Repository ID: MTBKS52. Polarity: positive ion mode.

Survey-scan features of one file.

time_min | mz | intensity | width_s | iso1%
0.51 | 113.967 | 4.2e1 | 12 | -
0.63 | 130.969 | 3.8e1 | 10 | -
0.68 | 146.168 | 4.3e1 | 4 | -
0.70 | 638.882 | 1.5e2 | 3 | -
0.70 | 128.021 | 1.3e2 | 5 | -
0.70 | 415.885 | 7.8e1 | 4 | -
0.70 | 269.953 | 4.5e1 | 4 | -
0.70 | 525.907 | 4.3e1 | 4 | -
0.71 | 182.964 | 2.7e2 | 4 | -
0.71 | 112.008 | 2.6e2 | 4 | -
0.71 | 140.963 | 2.3e2 | 4 | -
0.71 | 200.974 | 2.3e2 | 3 | -
0.71 | 254.943 | 2.0e2 | 4 | -
0.71 | 640.885 | 1.7e2 | 4 | -
0.71 | 641.880 | 1.5e2 | 3 | 66
0.71 | 225.990 | 1.4e2 | 4 | -
0.71 | 639.887 | 1.4e2 | 3 | -
0.71 | 224.992 | 1.4e2 | 3 | -
0.71 | 413.886 | 1.3e2 | 3 | -
0.71 | 671.842 | 1.2e2 | 4 | 56
0.71 | 670.843 | 9.5e1 | 4 | -
0.71 | 183.968 | 9.0e1 | 3 | -
0.71 | 384.934 | 8.9e1 | 4 | -
0.71 | 299.906 | 8.2e1 | 3 | -
0.71 | 202.976 | 7.4e1 | 5 | -
0.71 | 112.970 | 7.3e1 | 4 | -
0.71 | 410.927 | 6.5e1 | 4 | -
0.71 | 255.947 | 6.3e1 | 3 | -
0.71 | 444.836 | 5.9e1 | 4 | -
0.71 | 100.026 | 5.2e1 | 4 | -
0.71 | 441.882 | 4.4e1 | 3 | -
0.71 | 555.855 | 3.9e1 | 4 | -
0.72 | 223.992 | 3.7e2 | 4 | -
0.72 | 111.012 | 2.7e2 | 5 | -
0.72 | 213.919 | 1.8e2 | 4 | -
0.72 | 382.934 | 1.4e2 | 3 | -
0.72 | 151.038 | 1.2e2 | 4 | -
0.72 | 114.990 | 1.0e2 | 5 | -
0.73 | 110.002 | 7.5e2 | 3 | -
0.73 | 184.965 | 8.6e1 | 4 | -
0.73 | 214.919 | 6.5e1 | 3 | -
0.74 | 141.964 | 6.2e1 | 4 | -
0.77 | 510.785 | 3.5e2 | 3 | -
0.77 | 426.827 | 2.4e2 | 3 | -
0.77 | 762.672 | 1.2e2 | 2 | -
0.77 | 830.658 | 7.4e1 | 3 | -
0.77 | 898.642 | 7.2e1 | 4 | -
0.78 | 274.876 | 7.9e2 | 3 | -
0.78 | 526.759 | 4.1e2 | 3 | -
0.78 | 190.914 | 2.8e2 | 3 | -
0.78 | 276.875 | 2.1e2 | 3 | -
0.78 | 544.735 | 1.6e2 | 5 | -
0.78 | 594.749 | 1.4e2 | 3 | -
0.78 | 258.904 | 9.2e1 | 3 | -
0.78 | 192.915 | 5.8e1 | 3 | -
0.78 | 360.836 | 5.7e1 | 3 | -
0.79 | 442.799 | 3.6e2 | 3 | -
0.79 | 528.758 | 1.7e2 | 3 | -
0.79 | 444.798 | 1.4e2 | 3 | -
0.79 | 784.607 | 1.1e2 | 3 | -
0.79 | 518.747 | 5.0e1 | 3 | -
0.79 | 290.847 | 2.3e3 | 2 | -
0.79 | 206.884 | 1.5e3 | 2 | -
0.79 | 122.924 | 9.8e2 | 4 | -
0.79 | 292.849 | 7.6e2 | 3 | -
0.79 | 208.887 | 4.2e2 | 3 | -
0.79 | 542.734 | 3.8e2 | 3 | -
0.79 | 458.772 | 3.3e2 | 2 | -
0.79 | 124.925 | 2.0e2 | 3 | -
0.79 | 460.770 | 1.5e2 | 3 | -
0.79 | 291.854 | 1.1e2 | 2 | -
0.79 | 294.851 | 9.9e1 | 4 | -
0.79 | 822.609 | 5.5e1 | 3 | -
0.79 | 838.606 | 5.2e1 | 3 | -
0.81 | 196.875 | 9.5e1 | 3 | -
0.82 | 185.035 | 3.4e2 | 2 | -
0.82 | 222.032 | 2.4e2 | 2 | -
0.82 | 718.622 | 4.5e1 | 2 | -
0.83 | 184.075 | 1.9e2 | 3 | -
0.83 | 446.765 | 1.1e2 | 2 | -
0.84 | 147.078 | 2.4e2 | 4 | -
0.85 | 130.049 | 3.3e2 | 4 | -
0.85 | 258.113 | 1.6e2 | 3 | -
0.85 | 148.060 | 4.7e2 | 3 | -
0.85 | 104.070 | 1.2e2 | 3 | -
0.85 | 102.055 | 9.8e1 | 3 | -
0.86 | 215.020 | 1.2e2 | 4 | -
0.88 | 219.028 | 1.1e2 | 7 | -
0.90 | 455.119 | 2.7e2 | 3 | -
0.90 | 159.055 | 4.3e1 | 3 | -
0.90 | 138.055 | 2.8e2 | 2 | -
0.91 | 293.066 | 3.4e2 | 2 | -
0.92 | 263.020 | 2.9e2 | 7 | -
0.93 | 134.044 | 4.5e1 | 3 | -
0.93 | 161.094 | 3.7e1 | 3 | -
0.94 | 543.134 | 6.1e2 | 2 | 19
0.94 | 382.084 | 5.8e2 | 5 | -
0.94 | 383.084 | 4.8e2 | 6 | 13
0.94 | 335.067 | 3.0e2 | 3 | -
0.94 | 343.126 | 1.9e2 | 3 | -
0.94 | 707.222 | 1.9e2 | 3 | 32
0.94 | 366.112 | 1.6e2 | 5 | -
0.94 | 145.049 | 1.4e2 | 4 | -
0.94 | 490.182 | 1.4e2 | 3 | -
0.94 | 123.058 | 9.7e1 | 2 | -
0.94 | 523.193 | 7.4e1 | 2 | -
0.94 | 696.221 | 5.1e1 | 3 | -
0.94 | 1408.425 | 4.3e1 | 3 | -
0.94 | 558.098 | 3.7e1 | 4 | -
0.94 | 652.242 | 3.7e1 | 2 | -
0.95 | 127.040 | 1.9e2 | 3 | -
0.95 | 738.152 | 1.5e2 | 3 | -
0.95 | 261.044 | 9.1e1 | 3 | -
0.95 | 163.060 | 8.7e1 | 4 | -
0.95 | 514.135 | 5.1e1 | 2 | -
0.96 | 723.200 | 2.8e2 | 4 | 27
0.96 | 576.098 | 8.1e1 | 3 | -
0.96 | 279.054 | 7.9e1 | 6 | -
0.96 | 739.168 | 6.6e1 | 4 | -
0.96 | 396.038 | 6.4e1 | 5 | -
0.96 | 837.130 | 5.4e1 | 4 | -
0.96 | 836.135 | 5.4e1 | 5 | -
0.96 | 217.128 | 4.4e1 | 3 | -
0.96 | 673.188 | 4.0e1 | 3 | -
1.00 | 495.017 | 3.8e1 | 5 | -
1.01 | 118.087 | 8.6e1 | 5 | -
1.25 | 141.960 | 3.9e1 | 14 | -
1.29 | 118.089 | 1.1e2 | 4 | -
1.30 | 348.069 | 7.3e2 | 2 | -
1.31 | 146.093 | 6.9e1 | 3 | -
1.34 | 185.009 | 8.0e1 | 6 | -
1.42 | 141.963 | 4.9e1 | 13 | -
1.43 | 150.059 | 8.3e1 | 5 | -
1.43 | 133.034 | 6.3e1 | 5 | 14
1.48 | 169.016 | 1.3e2 | 5 | -
1.49 | 242.995 | 9.3e1 | 4 | -
1.49 | 113.025 | 4.9e1 | 3 | -
1.49 | 449.976 | 4.5e1 | 3 | -
1.49 | 125.025 | 3.8e1 | 4 | -
1.49 | 143.039 | 3.7e1 | 3 | -
1.51 | 393.986 | 2.0e2 | 4 | -
1.51 | 437.976 | 1.9e2 | 4 | -
1.51 | 111.009 | 6.7e1 | 3 | -
1.51 | 440.984 | 5.5e1 | 3 | -
1.51 | 129.019 | 1.7e2 | 4 | -
1.51 | 139.004 | 1.5e2 | 4 | 10
1.51 | 438.980 | 1.3e2 | 4 | -
1.51 | 215.016 | 5.7e1 | 4 | -
1.52 | 337.090 | 1.5e2 | 3 | 28
1.70 | 123.045 | 2.0e2 | 10 | -
1.75 | 165.055 | 1.9e2 | 11 | -
1.75 | 141.961 | 6.3e1 | 27 | -
1.80 | 643.173 | 1.4e2 | 3 | -
1.81 | 322.089 | 2.8e2 | 4 | -
1.81 | 323.082 | 4.7e1 | 4 | -
1.82 | 330.067 | 4.6e1 | 4 | -
1.83 | 332.140 | 1.7e2 | 4 | -
1.83 | 113.035 | 7.3e1 | 3 | -
1.87 | 136.079 | 1.6e2 | 4 | -
1.87 | 614.171 | 6.6e1 | 3 | -
1.88 | 182.081 | 4.3e2 | 3 | -
1.88 | 307.080 | 4.0e2 | 3 | -
1.88 | 165.054 | 3.0e2 | 4 | -
1.88 | 613.160 | 2.8e2 | 3 | -
1.88 | 484.121 | 1.3e2 | 4 | -
1.88 | 307.586 | 1.0e2 | 4 | -
1.88 | 101.024 | 8.5e1 | 4 | -
1.88 | 147.046 | 5.3e1 | 3 | -
1.88 | 666.069 | 4.1e1 | 5 | 45
1.88 | 538.137 | 3.9e1 | 4 | -
1.89 | 308.088 | 1.0e2 | 3 | -
1.89 | 298.571 | 4.2e1 | 3 | -
1.93 | 158.964 | 5.2e1 | 25 | -
1.93 | 170.048 | 4.8e1 | 4 | -
1.95 | 133.109 | 4.4e1 | 3 | -
1.96 | 132.101 | 3.6e2 | 3 | -
1.98 | 268.101 | 9.8e2 | 3 | -
1.98 | 269.112 | 1.8e2 | 3 | -
1.98 | 136.063 | 1.4e2 | 3 | 8
2.04 | 152.056 | 4.9e1 | 3 | -
2.05 | 132.099 | 4.9e2 | 2 | -
2.05 | 133.109 | 6.5e1 | 3 | -
2.09 | 113.967 | 4.1e1 | 12 | -
2.11 | 346.121 | 7.2e1 | 5 | -
2.16 | 229.156 | 8.1e1 | 3 | -
2.19 | 130.970 | 4.5e1 | 29 | -
2.26 | 141.961 | 5.5e1 | 11 | 8
2.27 | 160.079 | 1.3e2 | 3 | -
2.39 | 128.956 | 3.7e1 | 11 | -
2.43 | 141.963 | 4.1e1 | 6 | -
2.46 | 158.963 | 7.4e1 | 31 | 12
2.49 | 113.966 | 4.1e1 | 25 | -
2.55 | 166.082 | 6.9e2 | 2 | -
2.55 | 120.078 | 5.3e2 | 4 | -
2.55 | 167.092 | 1.3e2 | 2 | -
2.55 | 121.085 | 6.6e1 | 3 | -
2.55 | 149.062 | 4.5e1 | 2 | -
2.58 | 141.964 | 3.9e1 | 4 | -
2.62 | 141.961 | 4.7e1 | 5 | -
2.69 | 130.968 | 5.0e1 | 19 | -
2.71 | 220.120 | 2.4e2 | 3 | -
2.73 | 128.954 | 3.9e1 | 10 | -
2.74 | 158.963 | 9.1e1 | 19 | -
2.77 | 141.962 | 4.3e1 | 13 | -
2.77 | 113.966 | 5.8e1 | 22 | -
2.85 | 203.145 | 4.6e1 | 4 | -
2.88 | 130.972 | 4.2e1 | 3 | -
2.89 | 158.963 | 8.4e1 | 6 | -
2.92 | 475.177 | 8.6e1 | 3 | -
2.93 | 474.180 | 1.9e2 | 3 | -
3.00 | 113.967 | 4.6e1 | 20 | -
3.08 | 231.172 | 4.5e1 | 3 | -
3.10 | 235.146 | 5.9e1 | 3 | -
3.12 | 141.961 | 5.8e1 | 25 | -
3.12 | 229.155 | 3.8e1 | 7 | -
3.14 | 448.195 | 3.4e2 | 3 | -
3.20 | 188.069 | 5.5e2 | 3 | 14
3.20 | 128.955 | 4.5e1 | 12 | -
3.20 | 205.098 | 2.1e2 | 4 | -
3.22 | 483.043 | 4.2e1 | 4 | -
3.26 | 561.239 | 8.7e1 | 3 | -
3.26 | 130.968 | 4.4e1 | 29 | -
3.30 | 128.955 | 3.7e1 | 5 | -
3.34 | 141.965 | 4.6e1 | 6 | -
3.47 | 130.968 | 5.6e1 | 22 | -
3.51 | 141.960 | 4.5e1 | 15 | -
3.60 | 581.149 | 2.6e3 | 3 | 32
3.60 | 613.137 | 5.6e1 | 3 | -
3.60 | 436.180 | 4.3e1 | 9 | -
3.63 | 438.197 | 4.6e1 | 5 | -
3.64 | 177.055 | 4.7e1 | 3 | -
3.74 | 158.961 | 8.1e1 | 9 | -
3.74 | 128.954 | 4.6e1 | 11 | -
3.75 | 158.964 | 9.1e1 | 71 | -
3.75 | 141.962 | 4.2e1 | 18 | -
3.78 | 603.134 | 4.7e1 | 4 | -
3.79 | 582.155 | 2.0e3 | 3 | 27
3.79 | 1215.212 | 7.0e1 | 3 | -
3.79 | 1162.311 | 6.9e1 | 3 | -
3.80 | 580.146 | 1.3e2 | 4 | -
3.80 | 613.144 | 1.1e2 | 4 | 34
3.80 | 680.069 | 5.4e1 | 3 | -
3.80 | 681.090 | 4.2e1 | 4 | -
3.80 | 608.613 | 3.7e1 | 4 | 74
3.81 | 563.134 | 7.7e1 | 4 | -
3.81 | 579.137 | 7.4e1 | 3 | -
3.82 | 406.176 | 5.5e1 | 3 | -
3.84 | 406.166 | 6.2e1 | 5 | -
3.86 | 245.190 | 6.8e1 | 2 | -
3.88 | 565.152 | 2.7e3 | 4 | 32
3.90 | 723.098 | 4.7e1 | 4 | -
3.92 | 611.160 | 3.6e3 | 3 | 30
3.92 | 643.153 | 7.1e1 | 4 | -
3.92 | 610.159 | 6.9e1 | 3 | -
3.99 | 113.966 | 5.0e1 | 16 | -
3.99 | 337.059 | 4.5e1 | 3 | -
4.01 | 111.023 | 3.7e1 | 9 | -
4.05 | 618.069 | 5.5e1 | 3 | -
4.06 | 566.158 | 2.5e3 | 3 | 25
4.06 | 547.149 | 2.1e2 | 5 | -
4.06 | 1129.302 | 1.8e2 | 2 | 40
4.06 | 245.188 | 8.4e1 | 4 | -
4.06 | 587.144 | 4.8e1 | 4 | 49
4.08 | 956.131 | 8.1e1 | 4 | -
4.08 | 731.042 | 5.7e1 | 3 | -
4.08 | 340.077 | 3.9e2 | 3 | 26
4.08 | 730.048 | 9.4e1 | 2 | -
4.08 | 437.998 | 7.9e1 | 4 | -
4.10 | 611.168 | 6.4e1 | 3 | 43
4.11 | 449.108 | 8.3e2 | 3 | -
4.15 | 565.152 | 3.5e3 | 4 | 30
4.15 | 547.148 | 9.4e1 | 4 | -
4.15 | 618.069 | 5.5e1 | 3 | -
4.18 | 128.954 | 4.1e1 | 26 | -
4.19 | 181.052 | 5.0e1 | 2 | -
4.23 | 113.965 | 5.4e1 | 11 | -
4.25 | 236.185 | 2.7e2 | 3 | 15
4.28 | 595.164 | 4.1e3 | 4 | 30
4.28 | 433.114 | 1.3e2 | 2 | -
4.28 | 648.084 | 1.1e2 | 5 | -
4.28 | 617.156 | 3.7e1 | 3 | -
4.29 | 649.087 | 1.1e2 | 3 | 31
4.32 | 113.966 | 5.1e1 | 4 | -
4.34 | 480.224 | 2.6e2 | 3 | -
4.34 | 130.966 | 4.6e1 | 6 | -
4.35 | 158.964 | 9.8e1 | 23 | -
4.35 | 141.961 | 4.4e1 | 5 | -
4.35 | 128.955 | 4.6e1 | 22 | -
4.38 | 565.164 | 9.5e1 | 5 | -
4.39 | 757.199 | 1.4e3 | 3 | 39
4.39 | 596.168 | 7.1e1 | 4 | -
4.41 | 625.175 | 4.1e3 | 3 | 31
4.41 | 787.210 | 2.2e3 | 3 | 40
4.41 | 678.089 | 9.4e1 | 3 | -
4.42 | 463.130 | 6.1e1 | 3 | -
4.44 | 141.962 | 4.1e1 | 3 | -
4.45 | 535.149 | 2.8e2 | 3 | -
4.45 | 130.970 | 4.2e1 | 14 | -
4.46 | 480.226 | 2.2e2 | 3 | 28
4.48 | 113.966 | 5.4e1 | 17 | -
4.49 | 158.961 | 9.6e1 | 4 | -
4.50 | 482.242 | 1.4e2 | 3 | -
4.52 | 653.136 | 6.5e1 | 2 | -
4.52 | 683.147 | 6.3e2 | 3 | 28
4.53 | 141.964 | 3.8e1 | 5 | -
4.54 | 279.174 | 4.4e1 | 4 | -
4.57 | 158.964 | 1.1e2 | 12 | -
4.58 | 141.960 | 5.4e1 | 23 | -
4.63 | 339.073 | 1.8e2 | 5 | -
4.65 | 503.193 | 2.9e2 | 4 | -
4.65 | 358.147 | 6.5e1 | 4 | -
4.65 | 323.132 | 5.7e1 | 3 | -
4.66 | 593.150 | 7.0e1 | 3 | -
4.66 | 538.232 | 5.7e1 | 4 | -
4.69 | 147.045 | 1.3e2 | 4 | -
4.71 | 463.126 | 1.3e2 | 2 | -
4.73 | 449.110 | 1.6e2 | 4 | -
4.74 | 339.082 | 7.8e1 | 4 | -
4.76 | 321.065 | 7.9e1 | 3 | -
4.77 | 130.968 | 5.6e1 | 41 | -
4.78 | 186.961 | 3.8e1 | 3 | -
4.79 | 128.953 | 4.2e1 | 10 | -
4.80 | 113.964 | 5.1e1 | 12 | -
4.84 | 854.144 | 4.3e1 | 4 | -
4.85 | 801.227 | 3.8e3 | 3 | 36
4.85 | 147.045 | 6.5e1 | 4 | -
4.85 | 741.203 | 1.1e3 | 4 | 37
4.85 | 332.092 | 7.6e1 | 4 | -
4.85 | 824.135 | 4.3e1 | 5 | -
4.86 | 493.136 | 3.9e2 | 3 | 24
4.86 | 331.084 | 3.5e2 | 3 | -
4.86 | 177.057 | 6.4e1 | 5 | -
4.87 | 771.216 | 4.5e3 | 4 | 37
4.89 | 128.955 | 4.1e1 | 7 | -
4.90 | 347.080 | 5.0e1 | 3 | -
4.91 | 655.194 | 1.9e2 | 3 | 39
4.94 | 515.160 | 9.7e1 | 3 | -
4.94 | 577.162 | 4.2e1 | 4 | -
4.94 | 516.152 | 3.8e1 | 3 | -
4.95 | 186.959 | 4.3e1 | 8 | -
4.97 | 771.222 | 4.9e1 | 4 | -
4.99 | 182.193 | 5.8e1 | 3 | 14
4.99 | 141.964 | 4.4e1 | 8 | -
5.02 | 639.194 | 5.7e2 | 3 | 32
5.05 | 609.178 | 5.3e1 | 4 | -
5.06 | 128.953 | 4.2e1 | 10 | -
5.08 | 186.961 | 4.4e1 | 6 | -
5.09 | 577.154 | 3.0e2 | 5 | 27
5.11 | 625.178 | 1.9e2 | 4 | 28
5.11 | 317.036 | 4.3e1 | 5 | -
5.12 | 741.210 | 9.7e1 | 3 | 50
5.14 | 801.227 | 5.4e1 | 4 | 66
5.15 | 141.962 | 4.4e1 | 16 | -
5.16 | 771.217 | 1.4e2 | 6 | 46
5.18 | 186.958 | 4.6e1 | 6 | -
5.18 | 128.954 | 4.9e1 | 17 | -
5.20 | 130.968 | 5.9e1 | 12 | -
5.23 | 353.089 | 1.5e2 | 7 | 21
5.24 | 859.189 | 2.7e2 | 4 | 45
5.25 | 859.200 | 3.2e2 | 4 | 41
5.26 | 186.961 | 3.7e1 | 7 | -
5.29 | 985.265 | 4.4e2 | 3 | 49
5.29 | 1039.176 | 8.0e1 | 4 | -
5.29 | 1038.177 | 7.6e1 | 3 | -
5.29 | 493.128 | 3.1e3 | 4 | 29
5.29 | 588.088 | 6.9e1 | 3 | -
5.29 | 331.083 | 5.6e1 | 5 | 24
5.29 | 592.062 | 5.2e1 | 3 | -
5.29 | 829.186 | 4.5e1 | 5 | -
5.33 | 463.128 | 1.3e2 | 4 | -
5.46 | 128.956 | 5.0e1 | 3 | -
5.47 | 113.966 | 6.5e1 | 41 | -
5.47 | 186.958 | 4.2e1 | 4 | -
5.50 | 130.969 | 6.0e1 | 31 | -
5.50 | 493.136 | 2.4e2 | 4 | 29
5.51 | 754.254 | 4.3e1 | 3 | -
5.52 | 719.224 | 2.4e2 | 4 | -
5.53 | 689.210 | 3.5e2 | 4 | 35
5.53 | 515.154 | 8.9e1 | 3 | -
5.53 | 745.208 | 5.5e1 | 5 | -
5.53 | 186.962 | 4.2e1 | 12 | -
5.56 | 801.230 | 3.7e1 | 4 | -
5.63 | 128.954 | 4.9e1 | 9 | -
5.67 | 801.226 | 1.4e2 | 5 | 45
5.71 | 689.210 | 3.6e2 | 4 | 39
5.72 | 186.957 | 4.8e1 | 7 | -
5.77 | 411.038 | 1.7e2 | 3 | -
5.78 | 111.020 | 5.5e1 | 56 | -
5.81 | 557.166 | 9.8e1 | 4 | -
5.81 | 579.143 | 5.9e1 | 4 | 40
5.82 | 141.961 | 5.3e1 | 26 | -
5.83 | 113.966 | 5.8e1 | 30 | -
5.91 | 141.961 | 5.0e1 | 3 | -
5.93 | 130.969 | 5.5e1 | 4 | -
5.94 | 186.960 | 4.2e1 | 3 | -
5.96 | 141.964 | 4.7e1 | 4 | -
5.97 | 130.967 | 5.2e1 | 11 | -
5.97 | 186.956 | 4.1e1 | 3 | -
6.01 | 186.960 | 4.6e1 | 8 | -
6.02 | 128.953 | 4.8e1 | 20 | -
